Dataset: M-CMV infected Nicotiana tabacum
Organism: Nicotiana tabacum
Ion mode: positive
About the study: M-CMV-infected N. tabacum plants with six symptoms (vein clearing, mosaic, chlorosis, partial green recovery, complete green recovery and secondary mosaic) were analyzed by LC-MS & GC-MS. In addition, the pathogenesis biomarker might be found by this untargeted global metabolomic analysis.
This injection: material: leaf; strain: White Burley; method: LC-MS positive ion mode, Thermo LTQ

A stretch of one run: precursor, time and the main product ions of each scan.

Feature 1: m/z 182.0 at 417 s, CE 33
(133.0,48)
(134.0,100)
(135.1,38)
(136.0,4)
(148.8,3)
(162.1,3)
(163.1,6)
(163.9,11)
(165.1,3)

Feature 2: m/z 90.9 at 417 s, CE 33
(73.0,3)
(90.8,100)

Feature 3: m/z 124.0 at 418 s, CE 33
(67.8,9)
(94.9,4)
(106.0,9)
(106.9,100)
(123.9,89)

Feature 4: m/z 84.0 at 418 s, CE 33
(83.9,100)

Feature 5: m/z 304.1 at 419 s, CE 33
(199.1,20)
(286.3,18)
(287.0,100)

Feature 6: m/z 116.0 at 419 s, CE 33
(83.8,100)
(86.8,3)
(88.0,2)
(96.9,6)
(115.9,81)

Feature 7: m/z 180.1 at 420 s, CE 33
(123.0,3)
(132.0,12)
(132.9,79)
(134.0,85)
(135.0,23)
(136.1,2)
(146.9,6)
(148.0,3)
(151.0,10)
(152.0,6)
(160.9,12)
(162.0,25)
(163.0,100)
(180.0,3)

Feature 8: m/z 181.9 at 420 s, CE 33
(133.0,49)
(134.0,100)
(135.0,38)
(136.0,6)
(161.0,2)
(161.9,3)
(163.1,7)
(164.0,13)
(165.0,3)

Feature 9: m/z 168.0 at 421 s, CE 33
(83.7,72)
(84.9,13)
(120.9,30)
(122.0,15)
(122.9,6)
(131.0,2)
(132.1,4)
(135.0,6)
(136.1,3)
(139.0,15)
(140.0,20)
(149.1,34)
(149.9,100)
(151.0,48)
(168.1,2)

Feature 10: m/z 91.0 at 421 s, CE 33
(61.9,3)
(72.9,4)
(73.9,3)
(90.9,100)

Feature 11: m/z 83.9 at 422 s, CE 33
(83.9,100)

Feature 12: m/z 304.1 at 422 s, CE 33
(199.0,18)
(285.4,3)
(286.8,100)

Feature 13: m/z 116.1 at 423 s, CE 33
(84.0,100)
(86.9,3)
(96.8,6)
(115.9,68)

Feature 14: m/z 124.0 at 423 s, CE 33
(67.8,10)
(94.9,3)
(106.0,8)
(107.1,100)
(123.9,89)

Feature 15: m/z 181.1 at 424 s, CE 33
(132.0,5)
(133.1,61)
(134.1,100)
(135.0,25)
(136.1,2)
(161.0,3)
(161.9,7)
(163.0,31)
(163.9,3)

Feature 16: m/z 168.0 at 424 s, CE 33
(83.8,68)
(84.9,12)
(121.0,28)
(122.1,17)
(123.1,7)
(125.0,3)
(131.1,2)
(131.9,3)
(134.9,3)
(136.0,3)
(138.9,14)
(140.0,24)
(148.2,3)
(149.0,28)
(150.0,100)
(151.0,53)
(168.0,4)

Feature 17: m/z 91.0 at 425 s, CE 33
(73.0,3)
(90.9,100)

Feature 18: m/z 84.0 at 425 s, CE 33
(83.9,100)

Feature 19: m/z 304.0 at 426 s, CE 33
(199.1,18)
(285.2,3)
(286.3,15)
(286.9,100)

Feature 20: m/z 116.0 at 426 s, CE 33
(83.9,100)
(86.9,3)
(96.8,7)
(97.9,2)
(116.0,70)

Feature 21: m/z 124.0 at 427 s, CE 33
(67.8,11)
(95.0,2)
(106.0,7)
(106.8,100)
(123.9,92)

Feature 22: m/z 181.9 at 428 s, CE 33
(133.1,49)
(134.0,100)
(135.0,38)
(136.1,5)
(162.0,3)
(163.2,8)
(164.0,19)
(165.0,2)

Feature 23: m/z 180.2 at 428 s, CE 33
(123.1,3)
(132.1,11)
(133.1,81)
(134.0,100)
(134.9,23)
(144.9,2)
(147.0,2)
(151.0,7)
(152.0,4)
(160.8,12)
(161.9,21)
(163.0,79)
(180.1,3)

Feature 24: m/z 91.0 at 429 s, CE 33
(62.0,3)
(72.8,7)
(91.0,100)

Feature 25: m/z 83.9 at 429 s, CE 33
(83.9,100)

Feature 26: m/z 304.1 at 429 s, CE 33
(199.1,16)
(285.2,3)
(286.7,100)

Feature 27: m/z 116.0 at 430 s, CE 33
(83.9,100)
(86.9,3)
(87.9,3)
(96.8,6)
(97.9,3)
(115.8,69)

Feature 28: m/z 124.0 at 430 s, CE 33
(67.9,10)
(94.9,2)
(106.8,100)
(124.0,81)

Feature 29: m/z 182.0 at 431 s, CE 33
(133.1,48)
(134.1,100)
(135.0,36)
(136.1,6)
(161.0,2)
(162.0,3)
(163.3,9)
(163.9,27)
(165.0,3)

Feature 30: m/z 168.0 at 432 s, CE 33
(83.8,73)
(84.9,12)
(106.9,2)
(108.9,2)
(121.1,42)
(122.0,20)
(123.1,7)
(124.2,2)
(125.0,3)
(126.1,3)
(130.0,2)
(131.0,4)
(131.9,3)
(132.9,2)
(135.0,2)
(136.0,4)
(138.9,16)
(139.9,26)
(148.9,36)
(150.0,100)
(151.0,73)
(167.9,5)

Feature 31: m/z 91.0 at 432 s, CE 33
(72.9,5)
(74.0,1)
(90.8,100)

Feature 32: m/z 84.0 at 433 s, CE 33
(83.9,100)

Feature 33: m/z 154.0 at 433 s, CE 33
(107.0,4)
(108.9,3)
(125.0,3)
(125.9,3)
(135.0,15)
(135.8,100)
(137.0,4)
(153.9,4)

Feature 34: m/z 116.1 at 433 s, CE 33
(83.8,100)
(86.9,4)
(87.8,2)
(96.9,6)
(115.9,72)

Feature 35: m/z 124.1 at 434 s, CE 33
(67.8,10)
(95.0,2)
(106.9,100)
(123.9,75)

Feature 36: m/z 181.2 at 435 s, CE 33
(132.1,4)
(133.0,61)
(134.0,100)
(135.1,30)
(136.0,3)
(162.1,6)
(163.0,20)
(164.1,3)

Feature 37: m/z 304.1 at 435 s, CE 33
(199.0,21)
(285.2,3)
(286.3,20)
(287.0,100)

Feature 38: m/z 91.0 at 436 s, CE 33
(72.8,8)
(91.0,100)

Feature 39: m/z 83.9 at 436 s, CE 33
(83.9,100)

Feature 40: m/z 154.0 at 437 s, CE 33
(107.0,4)
(109.0,3)
(125.0,5)
(125.9,4)
(135.2,31)
(135.8,100)
(137.0,5)
(154.0,5)
